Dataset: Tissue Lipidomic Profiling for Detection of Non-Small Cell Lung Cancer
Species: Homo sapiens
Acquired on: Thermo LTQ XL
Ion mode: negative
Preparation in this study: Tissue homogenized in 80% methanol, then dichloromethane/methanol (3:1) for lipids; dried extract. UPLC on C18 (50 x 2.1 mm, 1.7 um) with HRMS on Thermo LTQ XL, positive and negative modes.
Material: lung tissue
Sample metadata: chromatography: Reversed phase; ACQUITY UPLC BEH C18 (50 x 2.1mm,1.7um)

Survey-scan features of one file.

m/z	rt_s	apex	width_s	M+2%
133.039	628	4.5e4	163	-
248.959	628	3.4e4	44	-
812.580	629	4.0e4	31	-
122.034	629	3.5e4	62	-
738.507	629	2.9e4	14	-
167.035	630	2.8e4	42	-
133.013	631	4.3e5	14	-
719.541	631	1.5e5	22	-
118.039	631	3.0e4	38	-
460.329	631	2.9e4	29	-
688.527	633	4.9e4	18	-
841.613	633	4.4e4	34	-
626.548	634	1.6e5	15	-
891.679	634	4.5e4	22	-
219.015	634	2.9e4	8	-
240.015	634	2.9e4	11	-
718.538	635	4.1e5	19	-
599.528	635	1.8e5	17	-
820.583	636	2.1e5	27	-
888.623	636	8.5e4	28	-
162.029	636	3.7e4	20	-
158.977	637	2.7e4	26	-
225.012	639	5.8e4	49	-
793.599	639	4.3e4	31	-
181.050	639	2.7e4	21	-
714.543	641	5.1e5	51	-
801.628	641	1.3e5	25	-
223.133	641	3.7e4	45	-
843.532	641	3.7e4	26	-
151.039	641	2.9e4	95	-
118.049	642	3.3e4	48	-
905.623	642	2.9e4	15	-
320.062	642	2.9e4	40	-
283.263	643	3.1e4	25	-
186.391	643	2.6e4	12	-
800.624	645	2.4e5	27	-
818.617	645	5.5e4	28	-
844.480	645	3.1e4	21	-
120.019	645	2.9e4	25	-
874.510	645	2.8e4	24	-
306.075	645	2.7e4	47	-
740.559	646	4.4e4	52	-
802.630	646	4.4e4	21	-
186.140	646	4.3e4	24	-
832.654	646	3.2e4	28	-
842.528	647	5.3e4	22	-
613.560	647	4.3e4	25	-
1196.787	647	4.2e4	14	-
311.222	647	2.8e4	20	-
858.548	647	2.8e4	9	-
133.013	648	3.6e5	13	-
868.646	648	4.9e4	24	-
230.031	648	3.7e4	45	-
880.529	648	3.3e4	12	-
744.446	648	2.9e4	7	-
288.072	649	2.9e4	21	-
121.003	650	3.8e5	21	-
171.030	650	3.6e4	39	-
667.061	650	3.2e4	40	-
232.931	650	3.1e4	12	-
219.015	650	2.8e4	11	-
769.950	652	1.0e5	22	-
843.629	652	9.3e4	15	-
612.556	652	8.5e4	24	-
852.655	653	2.7e5	32	18
817.614	653	1.3e5	35	-
602.528	653	4.3e4	55	-
127.972	653	2.9e4	19	-
302.051	654	3.0e4	20	-
205.024	654	2.7e4	9	-
869.646	655	1.3e5	36	17
770.453	655	1.0e5	25	-
806.644	655	8.3e4	18	-
782.960	655	3.3e4	21	-
773.582	655	2.7e4	15	-
770.954	656	4.6e4	27	-
166.014	656	3.1e4	27	-
283.191	656	3.1e4	59	-
240.015	656	3.0e4	11	-
842.627	659	1.8e5	39	-
826.640	659	1.0e5	34	-
215.128	659	3.7e4	52	-
255.232	659	3.4e4	23	-
159.002	660	3.4e4	88	-
122.006	660	2.8e4	38	-
805.639	661	1.7e5	22	-
816.610	661	1.3e5	40	-
648.912	661	3.3e4	20	-
133.013	662	3.4e5	7	-
846.601	662	4.1e4	14	-
226.800	662	3.1e4	13	-
189.029	662	2.7e4	13	-
764.583	663	6.4e4	8	-
136.998	665	1.8e5	24	-
797.587	665	6.1e4	22	-
960.528	665	4.6e4	15	-
846.668	665	2.9e4	39	-
858.677	666	1.9e5	26	-
803.575	666	1.1e5	25	-
894.624	666	5.5e4	27	-
